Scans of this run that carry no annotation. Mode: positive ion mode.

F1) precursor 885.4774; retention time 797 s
'198.966' '5.1'
'210.964' '2.9'
'228.976' '2.9'
'270.985' '20.5'
'286.982' '3.6'
'288.997' '5.8'
'301.212' '4.3'
'303.340' '2.9'
'329.028' '33.6'
'347.196' '9.6'
'547.241' '3.5'
'583.252' '68.8'
'629.235' '27.9'
'885.476' '100.0'

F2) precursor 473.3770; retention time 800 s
'57.070' '9.1'
'72.066' '5.7'
'74.097' '100.0'
'83.018' '5.7'
'120.916' '5.8'
'303.305' '6.1'
'303.341' '16.2'

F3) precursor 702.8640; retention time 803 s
'61.051' '2.0'
'90.977' '74.6'
'128.824' '2.7'
'158.964' '65.0'
'173.919' '2.3'
'226.926' '4.3'
'226.952' '100.0'
'266.224' '2.2'
'294.937' '3.1'
'300.842' '2.4'
'303.315' '4.7'
'303.348' '3.0'
'362.923' '4.8'
'381.149' '2.2'

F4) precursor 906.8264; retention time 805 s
'74.097' '6.1'
'90.977' '39.4'
'129.987' '5.7'
'158.964' '56.9'
'216.927' '12.8'
'216.953' '18.8'
'226.952' '100.0'
'294.937' '7.7'
'303.332' '10.1'
'362.927' '26.7'
'430.914' '8.4'
'553.217' '9.6'

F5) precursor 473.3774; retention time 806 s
'74.097' '100.0'
'110.113' '10.1'
'118.892' '8.2'
'180.000' '11.0'
'257.747' '10.4'
'303.311' '19.1'
'303.349' '16.6'
'469.512' '9.2'

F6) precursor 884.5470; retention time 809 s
'69.034' '2.8'
'73.029' '4.0'
'85.029' '4.3'
'91.039' '4.8'
'95.086' '5.3'
'97.029' '3.4'
'243.085' '3.0'
'303.341' '5.4'
'329.028' '2.7'
'337.276' '2.8'
'497.308' '15.0'
'521.308' '30.3'
'777.388' '4.3'
'777.549' '100.0'

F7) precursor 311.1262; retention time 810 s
'81.616' '3.8'
'104.620' '4.0'
'142.939' '100.0'
'303.327' '15.5'
'311.127' '47.1'

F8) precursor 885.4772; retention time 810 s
'270.986' '21.6'
'286.981' '3.8'
'301.210' '3.9'
'303.324' '9.3'
'329.027' '32.2'
'347.196' '8.7'
'521.310' '5.4'
'522.313' '10.4'
'547.237' '8.2'
'583.253' '62.2'
'607.256' '9.2'
'629.234' '28.3'
'778.552' '50.4'
'885.476' '100.0'

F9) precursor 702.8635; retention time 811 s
'69.963' '2.2'
'90.977' '73.2'
'97.117' '2.8'
'158.964' '62.9'
'224.925' '4.2'
'226.951' '100.0'
'245.867' '2.6'
'294.940' '2.3'
'362.927' '4.6'

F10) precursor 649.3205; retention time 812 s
'52.993' '2.6'
'74.097' '3.6'
'89.922' '3.0'
'147.931' '3.2'
'239.087' '3.8'
'287.144' '3.9'
'303.335' '6.1'
'358.225' '3.3'
'376.434' '3.7'
'529.371' '21.0'
'649.323' '100.0'

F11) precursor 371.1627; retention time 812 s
'63.977' '6.2'
'81.876' '6.6'
'184.153' '5.0'
'217.779' '24.6'
'303.330' '11.0'
'371.162' '100.0'

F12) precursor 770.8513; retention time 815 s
'90.977' '61.6'
'108.139' '2.1'
'158.964' '63.7'
'184.073' '5.3'
'219.079' '5.3'
'222.030' '2.1'
'226.926' '5.0'
'226.951' '100.0'
'294.940' '3.2'
'362.926' '7.8'

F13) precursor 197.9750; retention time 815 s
'62.982' '100.0'
'69.070' '4.7'
'83.085' '3.7'
'83.916' '3.6'
'85.998' '9.9'
'90.977' '9.4'
'129.988' '75.1'
'142.159' '34.3'

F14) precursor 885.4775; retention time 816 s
'88.863' '2.7'
'198.966' '4.0'
'223.839' '4.6'
'270.985' '20.5'
'286.981' '3.4'
'288.997' '5.1'
'329.027' '31.7'
'347.196' '9.3'
'583.252' '71.2'
'629.236' '21.6'
'885.475' '100.0'

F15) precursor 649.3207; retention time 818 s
'73.967' '3.2'
'240.733' '3.8'
'439.442' '3.6'
'473.330' '4.0'
'529.375' '18.6'
'649.316' '100.0'

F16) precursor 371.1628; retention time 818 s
'58.981' '5.2'
'59.890' '5.1'
'303.322' '17.7'
'371.163' '100.0'

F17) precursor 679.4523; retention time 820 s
'90.977' '15.7'
'108.893' '6.2'
'608.321' '5.4'
'611.464' '100.0'
'679.455' '21.2'

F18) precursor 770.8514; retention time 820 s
'90.977' '61.9'
'129.988' '2.8'
'158.964' '59.0'
'184.074' '2.8'
'226.951' '100.0'
'229.826' '2.0'
'294.938' '3.4'
'303.332' '6.9'
'362.926' '11.4'
'371.350' '2.1'
'619.362' '2.1'

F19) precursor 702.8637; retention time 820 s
'90.977' '61.3'
'158.964' '50.8'
'226.914' '2.4'
'226.952' '100.0'
'294.938' '2.7'
'303.319' '4.9'
'362.927' '6.4'

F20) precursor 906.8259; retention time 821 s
'90.977' '43.7'
'158.964' '58.6'
'176.979' '3.9'
'199.764' '3.9'
'216.926' '11.9'
'216.953' '13.3'
'226.926' '4.6'
'226.952' '100.0'
'296.920' '4.1'
'303.321' '7.6'
'362.926' '27.8'
'430.914' '7.9'
'588.804' '3.9'
'720.129' '4.2'

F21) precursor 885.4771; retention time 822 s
'62.967' '4.2'
'82.115' '3.6'
'110.021' '4.0'
'111.915' '4.3'
'158.964' '4.2'
'198.966' '6.4'
'270.986' '15.6'
'288.997' '6.2'
'293.929' '4.4'
'329.029' '32.5'
'347.196' '10.7'
'583.251' '60.3'
'629.233' '20.9'
'885.474' '100.0'

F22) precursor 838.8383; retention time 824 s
'74.097' '6.0'
'90.977' '42.0'
'158.964' '42.3'
'226.952' '100.0'
'294.939' '4.6'
'303.334' '8.4'
'310.814' '2.7'
'362.928' '13.0'
'430.915' '4.8'
'516.118' '2.6'

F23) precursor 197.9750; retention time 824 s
'62.982' '100.0'
'85.084' '3.6'
'85.998' '11.6'
'90.977' '9.1'
'129.988' '74.4'
'142.159' '30.4'

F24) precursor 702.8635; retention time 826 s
'90.977' '69.9'
'158.964' '56.0'
'226.951' '100.0'
'294.937' '3.4'
'303.317' '4.0'
'362.926' '5.7'

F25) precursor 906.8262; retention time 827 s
'74.097' '3.6'
'85.918' '2.8'
'86.025' '3.0'
'90.977' '38.3'
'95.122' '2.5'
'158.964' '42.0'
'216.934' '15.9'
'226.952' '100.0'
'235.172' '3.1'
'294.938' '5.6'
'303.310' '3.1'
'303.342' '4.5'
'362.927' '21.9'
'430.914' '6.2'

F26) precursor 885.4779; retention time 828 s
'72.014' '6.7'
'83.923' '5.2'
'97.888' '5.8'
'121.053' '6.2'
'172.067' '6.5'
'270.985' '23.3'
'288.994' '8.0'
'329.026' '36.2'
'347.199' '8.0'
'583.252' '82.4'
'629.233' '26.4'
'847.377' '7.1'
'885.472' '100.0'

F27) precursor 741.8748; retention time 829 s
'62.982' '9.7'
'82.074' '5.2'
'90.977' '65.8'
'117.927' '5.1'
'129.988' '90.6'
'158.964' '45.1'
'164.890' '5.7'
'191.875' '4.3'
'197.975' '25.0'
'226.952' '69.9'
'265.962' '100.0'
'303.337' '10.0'
'512.872' '4.8'

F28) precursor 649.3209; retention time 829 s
'90.977' '6.1'
'152.170' '5.4'
'303.330' '11.9'
'349.184' '4.9'
'462.419' '5.0'
'507.760' '5.4'
'529.368' '23.8'
'649.317' '100.0'

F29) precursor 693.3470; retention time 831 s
'61.007' '4.1'
'77.037' '4.0'
'115.965' '3.8'
'161.047' '3.9'
'220.120' '9.6'
'226.950' '4.2'
'303.323' '5.3'
'573.397' '20.0'
'693.348' '100.0'

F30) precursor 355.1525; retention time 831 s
'64.978' '5.7'
'90.977' '6.0'
'91.885' '4.2'
'142.939' '62.2'
'355.153' '100.0'

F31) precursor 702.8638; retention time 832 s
'90.977' '73.8'
'158.964' '56.5'
'226.951' '100.0'
'294.939' '2.4'
'303.334' '5.3'
'362.925' '5.3'
'462.146' '2.3'
'532.224' '2.2'

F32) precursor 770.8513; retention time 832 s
'55.036' '2.2'
'62.983' '2.5'
'90.977' '61.6'
'129.988' '2.4'
'158.964' '57.0'
'184.074' '4.8'
'217.046' '10.9'
'226.952' '100.0'
'294.940' '3.3'
'303.322' '4.4'
'362.929' '9.3'
'362.975' '2.1'

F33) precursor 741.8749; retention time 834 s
'62.982' '12.3'
'90.977' '65.2'
'129.988' '99.4'
'138.826' '5.2'
'158.964' '55.4'
'197.975' '26.7'
'198.956' '4.5'
'226.951' '70.3'
'235.827' '5.1'
'265.962' '100.0'
'303.338' '15.2'
'408.803' '5.1'
'497.253' '5.6'
'678.504' '4.8'

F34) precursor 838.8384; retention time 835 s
'74.097' '4.5'
'90.977' '48.4'
'95.015' '2.4'
'98.023' '2.2'
'158.964' '52.7'
'226.952' '100.0'
'294.939' '5.2'
'303.310' '4.7'
'362.927' '20.0'
'399.002' '2.6'
'430.913' '4.9'
'754.050' '2.8'

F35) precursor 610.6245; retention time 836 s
'57.071' '3.0'
'74.097' '21.1'
'89.912' '3.8'
'191.816' '3.2'
'219.086' '8.5'
'281.295' '28.1'
'282.279' '100.0'
'299.306' '28.3'
'303.316' '3.1'
'441.674' '3.4'
'447.431' '3.1'
'537.533' '10.1'

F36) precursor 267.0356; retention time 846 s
'73.047' '100.0'
'88.042' '6.5'
'91.058' '81.6'
'126.056' '6.7'
'227.021' '7.9'
'229.002' '36.0'
'247.011' '9.3'
'251.005' '9.1'
'252.984' '22.7'
'265.020' '18.0'
'267.033' '14.3'

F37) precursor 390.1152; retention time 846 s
'89.912' '5.1'
'196.904' '6.1'
'266.999' '5.2'
'269.015' '6.7'
'283.031' '100.0'
'285.046' '63.3'
'301.041' '13.3'

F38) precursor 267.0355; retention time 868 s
'61.011' '4.3'
'73.047' '100.0'
'91.058' '95.8'
'114.074' '5.3'
'211.028' '7.1'
'225.043' '8.9'
'227.023' '9.7'
'229.001' '33.4'
'247.013' '4.5'
'248.992' '3.5'
'251.005' '7.3'
'252.984' '25.9'
'265.019' '21.2'
'267.036' '19.4'

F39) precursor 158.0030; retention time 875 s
'63.003' '4.2'
'72.081' '3.7'
'78.998' '16.7'
'97.008' '31.6'
'100.076' '2.6'
'106.992' '42.3'
'113.060' '2.4'
'116.071' '2.8'
'125.003' '100.0'
'130.008' '2.2'
'148.019' '5.6'

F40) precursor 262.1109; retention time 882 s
'73.047' '41.3'
'91.058' '60.7'
'221.084' '10.8'
'239.095' '100.0'

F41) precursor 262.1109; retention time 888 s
'73.047' '55.3'
'89.074' '4.1'
'91.058' '49.8'
'210.230' '3.3'
'221.084' '10.6'
'239.095' '100.0'

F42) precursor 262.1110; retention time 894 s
'73.047' '40.0'
'82.094' '3.2'
'91.058' '57.0'
'98.061' '3.5'
'114.073' '4.1'
'182.213' '3.4'
'221.084' '12.5'
'239.095' '100.0'

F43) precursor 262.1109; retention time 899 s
'70.043' '3.0'
'73.047' '41.2'
'77.111' '2.9'
'91.058' '55.0'
'102.116' '3.2'
'159.087' '3.7'
'178.070' '3.2'
'221.084' '12.2'
'239.095' '100.0'
'239.115' '2.3'

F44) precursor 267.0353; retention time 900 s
'73.047' '100.0'
'91.058' '95.6'
'114.073' '4.9'
'192.983' '3.5'
'211.027' '6.7'
'225.043' '6.7'
'227.022' '12.9'
'229.001' '37.5'
'247.013' '5.5'
'248.990' '3.8'
'251.004' '8.4'
'252.983' '25.5'
'265.020' '26.2'
'267.035' '22.5'

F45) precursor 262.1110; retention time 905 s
'71.081' '3.5'
'73.047' '42.0'
'91.058' '51.1'
'131.866' '3.4'
'187.909' '3.4'
'197.963' '3.5'
'221.084' '12.3'
'239.095' '100.0'

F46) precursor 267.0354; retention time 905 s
'73.047' '100.0'
'91.058' '88.2'
'114.073' '4.4'
'211.027' '5.8'
'219.764' '3.2'
'225.042' '6.7'
'227.022' '9.8'
'229.002' '35.2'
'247.012' '4.9'
'248.989' '5.0'
'251.004' '6.8'
'252.983' '25.5'
'265.020' '22.2'
'267.035' '22.0'

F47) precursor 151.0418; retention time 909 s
'67.030' '62.0'
'67.055' '49.5'
'68.033' '58.5'
'69.058' '100.0'
'81.070' '70.6'
'95.086' '84.4'
'100.936' '55.5'
'105.070' '51.7'
'109.065' '62.6'
'109.101' '66.0'
'110.080' '64.5'
'123.043' '40.3'
'123.080' '46.7'
'151.041' '81.8'

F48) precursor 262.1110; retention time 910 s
'73.047' '42.1'
'91.058' '52.9'
'114.074' '4.3'
'151.886' '3.3'
'221.085' '8.9'
'239.095' '100.0'
'239.118' '2.1'

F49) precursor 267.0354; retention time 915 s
'73.047' '100.0'
'91.058' '91.5'
'114.073' '3.6'
'211.027' '5.7'
'225.042' '5.6'
'227.022' '11.6'
'229.002' '33.1'
'240.946' '3.3'
'247.013' '5.0'
'248.989' '3.9'
'251.004' '6.5'
'252.983' '25.7'
'265.019' '21.4'
'267.035' '20.9'

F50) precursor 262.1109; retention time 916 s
'56.900' '2.7'
'73.048' '41.5'
'91.058' '53.1'
'221.084' '8.8'
'239.095' '100.0'

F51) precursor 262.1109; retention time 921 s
'71.957' '3.1'
'73.047' '46.4'
'84.008' '2.7'
'91.058' '53.6'
'114.073' '3.0'
'221.084' '11.6'
'239.095' '100.0'
'239.115' '2.7'

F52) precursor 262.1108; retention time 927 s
'73.047' '39.8'
'91.058' '46.8'
'114.074' '3.6'
'138.009' '2.9'
'167.056' '2.7'
'177.996' '2.6'
'221.084' '10.4'
'239.095' '100.0'
'241.030' '2.9'
'247.205' '2.9'
'253.821' '2.7'

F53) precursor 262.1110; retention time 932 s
'61.020' '2.6'
'73.047' '44.7'
'91.058' '48.0'
'146.929' '2.9'
'180.137' '3.3'
'219.925' '9.3'
'221.085' '12.7'
'239.095' '100.0'
'239.118' '2.5'
'253.310' '3.7'

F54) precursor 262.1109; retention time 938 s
'63.949' '2.8'
'73.047' '47.8'
'91.058' '50.4'
'185.788' '3.3'
'219.916' '5.5'
'219.937' '3.8'
'221.084' '6.3'
'239.095' '100.0'

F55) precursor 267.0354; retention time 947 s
'73.047' '100.0'
'91.058' '93.4'
'114.074' '4.1'
'211.027' '5.8'
'225.043' '6.2'
'227.022' '10.0'
'229.001' '34.8'
'247.013' '5.3'
'248.990' '3.2'
'250.970' '3.2'
'251.005' '8.3'
'252.983' '24.8'
'265.020' '21.2'
'267.035' '22.5'

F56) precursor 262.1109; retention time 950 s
'73.047' '44.8'
'83.003' '3.0'
'91.058' '48.7'
'221.086' '11.8'
'223.061' '3.1'
'239.095' '100.0'
'251.294' '3.1'

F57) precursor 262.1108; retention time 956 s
'73.047' '39.9'
'91.058' '45.3'
'133.841' '2.8'
'134.070' '2.6'
'221.084' '10.5'
'225.041' '3.9'
'239.095' '100.0'

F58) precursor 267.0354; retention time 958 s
'73.047' '100.0'
'75.027' '3.5'
'91.058' '91.5'
'114.074' '3.7'
'211.026' '5.3'
'225.042' '6.8'
'227.022' '13.8'
'229.001' '37.4'
'240.947' '4.0'
'247.013' '5.8'
'251.004' '8.9'
'252.983' '26.6'
'265.020' '20.8'
'267.035' '19.9'

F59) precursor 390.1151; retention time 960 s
'51.069' '3.4'
'62.891' '3.3'
'74.065' '4.7'
'87.966' '4.1'
'225.079' '5.6'
'257.927' '3.7'
'267.001' '4.4'
'283.030' '100.0'
'285.011' '6.5'
'285.046' '56.6'
'301.041' '10.7'

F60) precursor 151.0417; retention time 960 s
'68.033' '28.8'
'69.058' '54.4'
'81.070' '38.0'
'82.053' '37.9'
'93.054' '34.1'
'95.049' '37.3'
'95.086' '88.1'
'100.936' '58.9'
'105.070' '38.8'
'109.065' '42.1'
'109.101' '56.2'
'110.079' '70.9'
'123.080' '50.0'
'151.041' '100.0'

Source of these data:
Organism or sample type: Alaria esculenta
Mass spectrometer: Q Exactive HF
Study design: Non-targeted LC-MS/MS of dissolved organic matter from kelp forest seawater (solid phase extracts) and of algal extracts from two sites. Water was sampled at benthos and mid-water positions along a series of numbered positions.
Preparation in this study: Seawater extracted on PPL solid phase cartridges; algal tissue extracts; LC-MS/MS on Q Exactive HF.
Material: algal tissue extract
Setting: kelp forest site 2
Data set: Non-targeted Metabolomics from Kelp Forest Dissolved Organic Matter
